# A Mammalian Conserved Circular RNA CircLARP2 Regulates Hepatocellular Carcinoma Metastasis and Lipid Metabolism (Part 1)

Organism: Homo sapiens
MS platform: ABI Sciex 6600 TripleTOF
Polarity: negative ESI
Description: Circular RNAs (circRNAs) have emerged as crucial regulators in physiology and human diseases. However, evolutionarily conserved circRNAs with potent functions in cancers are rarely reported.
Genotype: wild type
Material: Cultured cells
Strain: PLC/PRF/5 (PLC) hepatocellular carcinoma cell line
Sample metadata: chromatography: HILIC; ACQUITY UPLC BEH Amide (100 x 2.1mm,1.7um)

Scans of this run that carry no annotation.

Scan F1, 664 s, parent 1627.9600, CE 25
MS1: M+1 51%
Very strong (60-100%): [290.0888 87.0080]
Medium (5-25%): [281.2476 113.0236 1292.1233 117.8062 291.0940 126.0560 210.6716 165.8859]

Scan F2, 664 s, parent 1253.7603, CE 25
Very strong (60-100%): [1253.7610]
Medium (5-25%): [301.9523 374.4438 140.0834]
Weak (0-5%): [764.8753]

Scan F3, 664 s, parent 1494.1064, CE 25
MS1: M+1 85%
Very strong (60-100%): [331.2656]
Strong (25-60%): [750.5479 281.2495]
Medium (5-25%): [305.2493 436.2843 742.5425]
Weak (0-5%): [418.2751 596.5020 531.0496 932.1638]

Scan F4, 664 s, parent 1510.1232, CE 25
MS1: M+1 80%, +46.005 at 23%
Very strong (60-100%): [303.2340]
Strong (25-60%): [766.5421 283.2650 281.2495]
Medium (5-25%): [742.5399 480.3130 255.2344]
Weak (0-5%): [140.0106 331.2678 259.2438]

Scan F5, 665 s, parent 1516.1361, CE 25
Very strong (60-100%): [281.2496]
Strong (25-60%): [742.5432]
Weak (0-5%): [478.2933 253.2175 140.0113 279.2336 282.2525 283.2607 1192.5536 743.5418]

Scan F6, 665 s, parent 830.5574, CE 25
Very strong (60-100%): [281.2496]
Strong (25-60%): [770.5742]
Medium (5-25%): [279.2337 307.2654 283.2656 255.2340]
Weak (0-5%): [112.9848 506.3265 253.2185 168.0430]

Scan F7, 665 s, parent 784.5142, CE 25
Very strong (60-100%): [281.2496]
Strong (25-60%): [295.2652]
Medium (5-25%): [267.2338 253.2183 309.2820]
Weak (0-5%): [716.5235 520.3436 168.0426 224.0691 283.2660]

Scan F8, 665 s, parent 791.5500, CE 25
Very strong (60-100%): [731.5764 282.2530 281.2496]
Strong (25-60%): [283.2562 255.2338 256.2372]
Medium (5-25%): [284.2588 730.5778 257.2406 466.3222]

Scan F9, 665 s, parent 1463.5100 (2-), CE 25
Very strong (60-100%): [281.2499]
Strong (25-60%): [282.2532 743.5416 742.5496 253.2181]
Medium (5-25%): [717.5309 254.2216 744.5593 718.5287 2254.3813]

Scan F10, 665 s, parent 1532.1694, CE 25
Very strong (60-100%): [281.2496 728.5633]
Medium (5-25%): [255.2336 464.3167]
Weak (0-5%): [788.5793 729.5707 253.2180 446.3072 282.2526 78.9581]

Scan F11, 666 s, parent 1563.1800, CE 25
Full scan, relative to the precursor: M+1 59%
Very strong (60-100%): [281.2496]
Strong (25-60%): [282.2532 729.5665 728.5622]
Medium (5-25%): [759.5767 758.5744 255.2339 295.2655 269.2494 267.2352]

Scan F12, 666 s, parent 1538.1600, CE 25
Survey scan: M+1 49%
Very strong (60-100%): [281.2497]
Strong (25-60%): [255.2342 758.5740]
Medium (5-25%): [282.2524 283.2660 704.5594 303.2342 742.5497 301.9517 329.2502]

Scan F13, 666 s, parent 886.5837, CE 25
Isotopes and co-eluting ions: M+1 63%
Very strong (60-100%): [112.9849]
Medium (5-25%): [409.7738]
Weak (0-5%): [346.7611 470.8327]

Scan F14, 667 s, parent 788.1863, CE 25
Very strong (60-100%): [281.2496]
Strong (25-60%): [728.5630]
Medium (5-25%): [255.2341 464.3173]
Weak (0-5%): [253.2176 446.3055 168.0422]

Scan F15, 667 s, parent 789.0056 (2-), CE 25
Very strong (60-100%): [281.2496]
Strong (25-60%): [728.5635 729.5670]
Medium (5-25%): [282.2531 464.3165 255.2341]
Weak (0-5%): [253.2181 446.3087 168.0426 465.3197]

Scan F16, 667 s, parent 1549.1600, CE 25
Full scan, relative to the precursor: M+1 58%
Very strong (60-100%): [327.2344 281.2500]
Strong (25-60%): [775.5529 774.5433 283.2433 328.2375 464.3171]
Medium (5-25%): [282.2527 255.2335 729.5724]

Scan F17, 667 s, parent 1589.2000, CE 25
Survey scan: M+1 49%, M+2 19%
Very strong (60-100%): [281.2495]
Medium (5-25%): [282.2538 728.5647 784.5927 758.5699 785.5984 729.5673 755.5801 754.5763 295.2643]

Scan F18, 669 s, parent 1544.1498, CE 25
Very strong (60-100%): [327.2344 774.5473]
Strong (25-60%): [283.2435 464.3165]
Medium (5-25%): [281.2480 446.3062 301.9037 279.2340 229.1964 307.2629]

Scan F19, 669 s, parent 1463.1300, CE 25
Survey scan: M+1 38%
Very strong (60-100%): [279.2342 281.2495]
Strong (25-60%): [742.5407 743.5458 283.2659 282.2542]
Medium (5-25%): [280.2380 253.2185 717.5280 284.2713]

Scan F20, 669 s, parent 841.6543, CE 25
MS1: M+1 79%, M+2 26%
Very strong (60-100%): [781.6231]
Medium (5-25%): [168.0429 305.2480 304.2375 306.2519 303.2345 78.9584]
Weak (0-5%): [774.5482 327.2354 331.2641]

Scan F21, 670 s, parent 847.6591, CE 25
Very strong (60-100%): [787.6195 282.2530]
Strong (25-60%): [281.2495 283.2567 296.2693]
Medium (5-25%): [295.2643 168.0432 297.2733 284.2578 268.2386]

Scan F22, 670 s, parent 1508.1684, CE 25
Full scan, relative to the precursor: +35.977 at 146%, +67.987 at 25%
Very strong (60-100%): [281.2495 255.2339 728.5622]
Strong (25-60%): [704.5640]
Medium (5-25%): [730.5845 702.5519 464.3167 255.2064 466.3318 788.5707]

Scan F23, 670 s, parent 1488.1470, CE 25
Very strong (60-100%): [279.2339 281.2495]
Strong (25-60%): [742.5437 283.2652]
Medium (5-25%): [280.2383 743.5421 307.2658 282.2534 744.5468 480.3104]

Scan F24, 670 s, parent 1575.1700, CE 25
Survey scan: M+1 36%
Very strong (60-100%): [327.2343]
Strong (25-60%): [774.5490 775.5532 283.2430 328.2396 464.3170]
Medium (5-25%): [281.2484 284.2459 301.9543 465.3259]

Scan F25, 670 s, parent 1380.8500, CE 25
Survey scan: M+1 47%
Very strong (60-100%): [287.0248 275.8552 632.1677 212.2599]

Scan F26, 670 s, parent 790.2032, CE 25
Very strong (60-100%): [255.2338]
Strong (25-60%): [730.5784]
Medium (5-25%): [281.2497 492.3489]
Weak (0-5%): [282.2535 474.3382 283.2573]

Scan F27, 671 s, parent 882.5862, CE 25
Very strong (60-100%): [822.6053 359.2971 305.2496 255.2340 281.2499]
Strong (25-60%): [112.9850 333.2814 309.2801]
Medium (5-25%): [168.0436 279.2349]

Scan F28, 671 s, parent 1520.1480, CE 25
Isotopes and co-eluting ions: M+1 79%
Very strong (60-100%): [327.2343 774.5479]
Strong (25-60%): [283.2440 464.3167]
Medium (5-25%): [446.3073 775.5522 328.2379 331.2661 229.1967]
Weak (0-5%): [776.5530]

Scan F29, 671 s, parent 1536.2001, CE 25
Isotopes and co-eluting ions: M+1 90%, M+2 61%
Very strong (60-100%): [255.2339 730.5789]
Strong (25-60%): [281.2498]
Medium (5-25%): [731.5843 492.3480 282.2534 256.2371]
Weak (0-5%): [729.5601 790.6005 728.5692]

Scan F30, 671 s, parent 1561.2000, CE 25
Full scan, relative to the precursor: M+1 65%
Very strong (60-100%): [281.2497 255.2339]
Strong (25-60%): [754.5785 755.5822 730.5806 282.2529 731.5802]
Medium (5-25%): [256.2370 327.2349 490.3327]

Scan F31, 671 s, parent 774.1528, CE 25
Very strong (60-100%): [327.2344]
Strong (25-60%): [283.2444 464.3168]
Medium (5-25%): [446.3059 229.1968]
Weak (0-5%): [140.0118 196.0377 249.1864 191.1799 301.8989]

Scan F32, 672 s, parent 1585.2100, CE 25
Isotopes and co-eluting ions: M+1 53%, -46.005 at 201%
Very strong (60-100%): [281.2496]
Strong (25-60%): [255.2339 303.2350 282.2537 754.5825 755.5837 301.9036]
Medium (5-25%): [779.5814 778.5790 1414.4043]

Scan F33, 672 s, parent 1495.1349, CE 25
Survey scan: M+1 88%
Very strong (60-100%): [327.2346 775.5519]
Strong (25-60%): [774.5482 305.2492 283.2432 328.2387 464.3178 331.2651]
Medium (5-25%): [750.5438 284.2473]

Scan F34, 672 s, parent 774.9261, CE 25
Very strong (60-100%): [327.2344]
Strong (25-60%): [283.2443 464.3168]
Medium (5-25%): [328.2384 446.3053 229.1962 284.2482 140.0116]
Weak (0-5%): [196.0380 78.9583]

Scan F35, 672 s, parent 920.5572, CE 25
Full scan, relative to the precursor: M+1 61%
Very strong (60-100%): [174.9558]
Strong (25-60%): [146.9612]
Medium (5-25%): [301.9484 564.2349 597.8226 489.6837 107.9278 181.1204 226.9046 258.2966]

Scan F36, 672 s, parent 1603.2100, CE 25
Very strong (60-100%): [112.9848 255.2339]
Strong (25-60%): [281.2499 305.2484 730.5830 796.5867 731.5844 256.2394]
Medium (5-25%): [115.8315 239.3074]

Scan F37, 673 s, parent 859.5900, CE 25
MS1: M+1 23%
Very strong (60-100%): [112.9850]
Medium (5-25%): [113.9881]
Weak (0-5%): [306.2529 301.9521 799.6005 515.0043 471.5775 305.2470]

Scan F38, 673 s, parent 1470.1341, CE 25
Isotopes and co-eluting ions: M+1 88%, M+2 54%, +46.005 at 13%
Very strong (60-100%): [305.2497]
Strong (25-60%): [724.5319]
Medium (5-25%): [436.2852 750.5451]
Weak (0-5%): [331.2663 418.2751 306.2543 301.9439 277.2194 261.2599]

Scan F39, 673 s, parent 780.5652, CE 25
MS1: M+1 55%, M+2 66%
Very strong (60-100%): [303.2342 255.2340]
Strong (25-60%): [305.2493 281.2495 331.2658 730.5775 780.5689 297.2810]
Medium (5-25%): [307.2669 291.2340]

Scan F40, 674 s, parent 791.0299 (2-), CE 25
Very strong (60-100%): [730.5789 255.2337 281.2496]
Strong (25-60%): [731.5825]
Medium (5-25%): [256.2372 282.2530 492.3488 466.3312]
Weak (0-5%): [448.3218 474.3410]

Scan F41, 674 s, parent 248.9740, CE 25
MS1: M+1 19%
Very strong (60-100%): [248.9740]
Weak (0-5%): [195.9240]

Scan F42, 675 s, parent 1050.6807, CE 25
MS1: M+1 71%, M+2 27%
Very strong (60-100%): [1050.6804]
Weak (0-5%): [96.9594 1044.5417 263.2133 373.8902]

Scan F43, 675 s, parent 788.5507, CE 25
Very strong (60-100%): [281.2496]
Strong (25-60%): [728.5635]
Medium (5-25%): [253.2180 255.2337 464.3164]
Weak (0-5%): [283.2662 701.5161 419.2559 446.3048 355.2642]

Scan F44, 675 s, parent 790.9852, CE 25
Very strong (60-100%): [281.2496 255.2337]
Strong (25-60%): [730.5789]
Medium (5-25%): [731.5822 282.2530 256.2371 466.3326 492.3486]
Weak (0-5%): [253.2175 448.3203]

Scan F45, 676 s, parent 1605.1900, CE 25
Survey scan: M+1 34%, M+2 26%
Very strong (60-100%): [112.9849]
Medium (5-25%): [281.2498 301.8986 255.2347]
Weak (0-5%): [804.8591 449.6587 1377.1913 344.2507 372.1143 149.3917]

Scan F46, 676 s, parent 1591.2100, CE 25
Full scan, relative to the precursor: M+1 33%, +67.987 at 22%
Very strong (60-100%): [281.2496]
Strong (25-60%): [731.5854 730.5753 785.5874 784.5918 295.2655]
Medium (5-25%): [282.2531 255.2334 357.2804 358.2831]

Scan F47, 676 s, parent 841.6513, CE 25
Very strong (60-100%): [781.6118 303.2340]
Strong (25-60%): [304.2376]
Medium (5-25%): [307.2654 168.0431 308.2678 495.3665 494.3647 78.9584]
Weak (0-5%): [259.2446]

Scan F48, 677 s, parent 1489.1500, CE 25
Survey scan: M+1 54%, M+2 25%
Very strong (60-100%): [281.2494 279.2339]
Strong (25-60%): [743.5453 742.5424 282.2529]
Medium (5-25%): [283.2646 280.2370 307.2657 301.9525 255.2332]

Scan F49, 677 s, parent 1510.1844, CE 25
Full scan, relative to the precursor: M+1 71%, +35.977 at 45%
Very strong (60-100%): [255.2337 704.5654]
Strong (25-60%): [730.5756 281.2495]
Medium (5-25%): [731.5821 466.3351 266.0895 117.9324 294.2349 269.1884]

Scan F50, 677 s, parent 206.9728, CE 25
Very strong (60-100%): [162.9827]
Strong (25-60%): [206.9729]
Medium (5-25%): [118.9924]
Weak (0-5%): [83.0632]

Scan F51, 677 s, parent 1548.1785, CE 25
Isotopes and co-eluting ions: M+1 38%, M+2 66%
Very strong (60-100%): [357.2816]
Strong (25-60%): [776.5618]
Medium (5-25%): [281.2501 802.5754 436.2846 327.2332 301.9570 331.2675]
Weak (0-5%): [78.9581 1121.4114]

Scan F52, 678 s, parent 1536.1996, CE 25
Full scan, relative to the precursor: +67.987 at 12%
Very strong (60-100%): [730.5787 281.2496]
Strong (25-60%): [255.2338]
Medium (5-25%): [466.3325 790.6016]
Weak (0-5%): [253.2183 731.5842 282.2516 448.3200 492.3508]

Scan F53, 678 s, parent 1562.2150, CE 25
Very strong (60-100%): [281.2496]
Strong (25-60%): [756.5945 730.5787]
Medium (5-25%): [255.2338 492.3476]
Weak (0-5%): [731.5777 282.2533 253.2178 755.5839 301.9478]

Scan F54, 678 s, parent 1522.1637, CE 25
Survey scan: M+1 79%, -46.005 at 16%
Very strong (60-100%): [357.2813]
Strong (25-60%): [776.5632]
Medium (5-25%): [436.2856 305.2495 327.2343 418.2768 331.2662 281.2501 750.5474]
Weak (0-5%): [255.2333]

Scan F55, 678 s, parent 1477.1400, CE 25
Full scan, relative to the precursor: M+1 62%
Very strong (60-100%): [281.2499]
Strong (25-60%): [282.2522 269.2508 730.5507 731.5547]
Medium (5-25%): [253.2181 255.2325 270.2529 485.4264 174.8449]

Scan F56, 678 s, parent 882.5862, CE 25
Very strong (60-100%): [331.2656 822.6030]
Strong (25-60%): [283.2657 305.2500 112.9849 281.2497 333.2809]
Medium (5-25%): [359.2962 309.2803 255.2332]

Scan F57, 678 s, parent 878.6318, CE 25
Very strong (60-100%): [357.2805 818.6028]
Strong (25-60%): [327.2337]
Medium (5-25%): [217.8266]

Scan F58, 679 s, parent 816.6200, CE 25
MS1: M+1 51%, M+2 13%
Very strong (60-100%): [281.2496]
Strong (25-60%): [756.5944]
Medium (5-25%): [492.3477]
Weak (0-5%): [474.3364]

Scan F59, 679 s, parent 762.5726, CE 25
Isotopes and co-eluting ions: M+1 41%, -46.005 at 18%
Very strong (60-100%): [255.2338]
Strong (25-60%): [702.5462]
Medium (5-25%): [329.2502 253.2184 301.2185 464.3161]
Weak (0-5%): [450.3031 285.2602 446.3052 78.9581]

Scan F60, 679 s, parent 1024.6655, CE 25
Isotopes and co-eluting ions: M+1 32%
Very strong (60-100%): [1024.6669]
Medium (5-25%): [301.9015]
Weak (0-5%): [946.4468 172.1706 84.0609 138.1521]
